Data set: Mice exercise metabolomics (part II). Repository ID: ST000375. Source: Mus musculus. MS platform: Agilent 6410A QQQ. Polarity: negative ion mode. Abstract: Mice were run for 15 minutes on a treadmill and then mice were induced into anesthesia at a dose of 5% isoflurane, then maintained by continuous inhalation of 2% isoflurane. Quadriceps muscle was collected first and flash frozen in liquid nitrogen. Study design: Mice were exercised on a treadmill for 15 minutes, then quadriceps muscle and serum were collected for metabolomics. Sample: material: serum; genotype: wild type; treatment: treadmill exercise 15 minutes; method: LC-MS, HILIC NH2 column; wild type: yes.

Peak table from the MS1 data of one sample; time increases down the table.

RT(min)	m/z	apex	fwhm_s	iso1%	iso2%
31.09	330.086	8.7e2	26	-	-
31.09	136.896	8.4e2	24	-	-
31.10	199.175	1.1e3	20	-	-
31.12	325.025	1.8e3	7	-	-
31.12	235.185	1.4e3	97	-	-
31.14	124.013	8.4e2	7	-	-
31.19	274.055	1.6e3	38	-	-
31.19	250.043	8.6e2	21	-	-
31.22	233.927	1.5e3	6	-	-
31.22	209.068	9.7e2	11	-	-
31.24	263.057	1.5e3	21	-	-
31.24	345.094	1.0e3	29	-	-
31.25	115.079	1.7e3	107	-	-
31.25	292.894	8.8e2	49	-	-
31.25	199.806	8.5e2	5	-	-
31.27	248.044	1.8e3	6	-	-
31.27	227.206	1.3e3	34	-	-
31.27	272.884	1.2e3	7	-	-
31.27	199.173	1.1e3	68	-	-
31.29	241.220	9.7e2	9	-	-
31.30	325.022	1.8e3	65	-	-
31.35	232.999	1.0e3	5	-	-
31.37	258.924	2.9e3	109	-	-
31.37	316.067	9.1e2	20	-	-
31.40	180.992	8.8e2	20	-	-
31.42	261.060	3.7e3	55	-	-
31.42	208.074	2.4e3	81	-	-
31.44	345.092	1.3e3	84	-	-
31.45	136.939	1.4e3	107	-	-
31.45	262.067	8.6e2	28	-	-
31.45	257.928	8.6e2	27	-	-
31.47	177.044	1.1e3	36	-	-
31.47	124.009	1.1e3	12	-	-
31.47	275.108	8.6e2	22	-	-
31.49	283.265	2.9e3	8	25	-
31.49	248.044	1.5e3	4	-	-
31.49	327.017	8.9e2	9	-	-
31.49	713.492	8.3e2	10	-	-
31.52	263.056	1.3e3	14	-	-
31.54	234.926	1.8e3	28	-	-
31.54	227.204	1.3e3	14	-	-
31.54	326.032	9.6e2	52	-	-
31.55	154.950	3.5e3	55	-	-
31.55	233.928	1.7e3	17	-	-
31.55	248.048	1.6e3	16	-	-
31.55	339.037	1.5e3	85	-	-
31.55	130.995	1.0e3	78	-	-
31.55	199.807	1.0e3	26	-	-
31.57	997.015	1.4e3	91	-	-
31.59	287.914	1.2e3	117	-	-
31.62	180.994	9.4e2	16	-	-
31.64	233.925	1.6e3	7	-	-
31.64	230.988	1.3e3	7	-	-
31.64	310.904	8.5e2	67	-	-
31.64	195.036	8.3e2	5	-	-
31.65	694.958	9.1e2	292	-	-
31.70	265.151	9.3e2	10	-	-
31.70	234.005	9.0e2	32	-	-
31.72	263.055	1.6e3	5	-	-
31.77	197.811	2.0e3	65	-	-
31.79	261.061	3.1e3	8	-	-
31.79	312.911	1.8e3	98	-	-
31.80	121.032	1.1e3	54	-	-
31.80	288.072	9.3e2	11	-	-
31.82	285.104	3.5e3	29	-	-
31.82	258.926	2.3e3	11	-	-
31.82	227.206	1.3e3	29	-	-
31.85	314.908	9.4e2	96	-	-
31.85	136.895	8.7e2	29	-	-
31.89	283.268	3.5e3	148	18	-
31.89	1040.039	2.5e3	5	30	-
31.89	143.110	2.0e3	145	-	-
31.89	171.142	1.9e3	88	-	-
31.89	265.149	1.1e3	22	-	-
31.90	330.922	1.5e3	53	-	-
31.90	271.088	9.7e2	12	-	-
31.94	177.043	1.1e3	11	-	-
31.95	329.097	8.9e2	35	-	-
31.99	364.889	9.4e2	31	-	-
32.07	339.035	1.4e3	12	-	-
32.09	195.813	1.6e3	68	-	-
32.09	327.019	9.1e2	51	-	-
32.12	154.950	3.2e3	93	-	-
32.12	209.070	1.1e3	72	-	-
32.12	199.806	9.0e2	9	-	-
32.14	285.103	3.2e3	23	-	-
32.15	234.926	1.2e3	19	-	-
32.17	177.045	1.2e3	53	-	-
32.17	330.923	1.2e3	14	-	-
32.20	253.022	8.3e2	9	-	-
32.22	225.085	8.7e2	14	-	-
32.22	330.083	8.5e2	13	-	-
32.24	233.004	1.1e3	5	-	-
32.30	193.057	2.6e3	203	-	-
32.30	115.081	1.3e3	5	-	-
32.32	417.075	1.6e3	148	-	-
32.34	1031.980	1.0e3	12	-	-
32.34	330.976	8.7e2	34	-	-
32.35	230.991	1.0e3	42	-	-
32.39	283.266	3.4e3	57	25	-
32.40	209.935	1.5e3	5	-	-
32.42	248.047	2.0e3	76	-	-
32.42	160.843	9.6e2	23	-	-
32.45	180.992	9.9e2	10	-	-
32.47	325.021	1.5e3	11	-	-
32.47	195.036	8.5e2	5	-	-
32.49	339.037	1.8e3	71	-	-
32.49	234.924	1.3e3	9	-	-
32.49	330.082	9.4e2	22	-	-
32.54	199.807	1.2e3	65	-	-
32.57	136.936	1.0e3	7	-	-
32.59	364.894	9.3e2	23	-	-
32.60	134.897	1.9e3	43	-	-
32.62	272.886	9.8e2	52	-	-
32.67	208.074	2.1e3	40	-	-
32.67	130.997	9.0e2	35	-	-
32.67	257.928	8.8e2	44	-	-
32.69	258.926	2.6e3	9	-	-
32.69	177.046	1.3e3	7	-	-
32.69	209.069	1.2e3	46	-	-
32.69	271.089	9.4e2	12	-	-
32.70	329.096	9.1e2	28	-	-
32.72	176.048	2.6e3	56	-	-
32.74	197.810	2.0e3	57	-	-
32.74	280.986	9.5e2	21	-	-
32.74	136.894	9.1e2	9	-	-
32.75	141.020	1.1e3	54	-	-
32.75	364.890	9.8e2	37	-	-
32.75	330.976	9.0e2	39	-	-
32.77	284.268	9.3e2	11	-	-
32.79	258.923	2.4e3	34	-	-
32.82	234.925	1.6e3	39	-	-
32.82	330.922	1.5e3	58	-	-
32.82	235.185	1.1e3	50	-	-
32.82	233.000	1.0e3	16	-	-
32.82	174.958	9.0e2	32	-	-
32.82	332.918	9.0e2	12	-	-
32.82	211.067	8.4e2	35	-	-
32.84	180.992	9.0e2	18	-	-
32.89	233.927	1.7e3	85	-	-
32.89	234.927	1.4e3	7	-	-
32.89	326.032	8.3e2	55	-	-
32.90	196.906	8.5e2	21	-	-
32.94	285.103	3.7e3	58	-	-
32.94	327.021	1.1e3	25	-	-
32.94	241.219	9.6e2	71	-	-
32.95	280.988	8.6e2	18	-	-
32.97	129.095	1.1e3	52	-	-
32.97	329.100	9.0e2	8	-	-
32.99	227.205	1.2e3	15	-	-
33.00	744.955	1.0e3	283	-	-
33.00	316.064	8.8e2	37	-	-
33.00	341.034	8.8e2	17	-	-
33.02	171.140	1.8e3	57	-	-
33.04	209.937	1.4e3	55	-	-
33.04	345.092	1.4e3	31	-	-
33.04	271.085	1.0e3	23	-	-
33.05	248.045	2.0e3	44	-	-
33.05	199.173	1.1e3	32	-	-
33.07	121.031	9.1e2	32	-	-
33.07	173.960	8.8e2	40	-	-
33.09	233.925	1.4e3	14	-	-
33.10	274.055	1.8e3	45	-	-
33.12	174.959	9.9e2	13	-	-
33.12	130.994	9.9e2	19	-	-
33.12	271.089	9.5e2	20	-	-
33.12	116.964	8.3e2	4	-	-
33.14	194.908	1.9e3	41	-	-
33.14	263.056	1.7e3	87	-	-
33.14	195.813	1.6e3	40	-	-
33.14	235.183	1.0e3	13	-	-
33.15	157.126	3.2e3	196	-	-
33.15	345.088	9.8e2	11	-	-
33.15	124.009	8.5e2	16	-	-
33.17	174.956	9.1e2	11	-	-
33.19	265.150	9.7e2	23	-	-
33.20	208.070	1.9e3	12	-	-
33.20	325.023	1.7e3	68	-	-
33.20	287.913	8.7e2	6	-	-
33.22	326.033	1.1e3	10	-	-
33.22	330.083	9.6e2	34	-	-
33.24	339.033	1.8e3	15	-	-
33.24	256.239	1.3e3	6	-	-
33.24	129.093	9.0e2	14	-	-
33.24	271.086	8.9e2	5	-	-
33.25	234.927	1.4e3	10	-	-
33.25	329.097	1.1e3	13	-	-
33.27	199.169	1.1e3	7	-	-
33.34	176.055	2.6e3	5	-	-
33.34	157.133	2.4e3	5	-	-
33.34	134.904	1.9e3	5	-	-
33.34	274.062	1.6e3	5	-	-
33.34	143.117	1.6e3	5	-	-
33.34	209.945	1.5e3	5	-	-
33.35	261.067	3.7e3	5	-	-
33.35	171.146	1.6e3	5	-	-
33.35	234.932	1.5e3	5	-	-
33.35	263.065	1.4e3	5	-	-
33.35	177.052	1.1e3	5	-	-
33.37	345.099	1.2e3	7	-	-
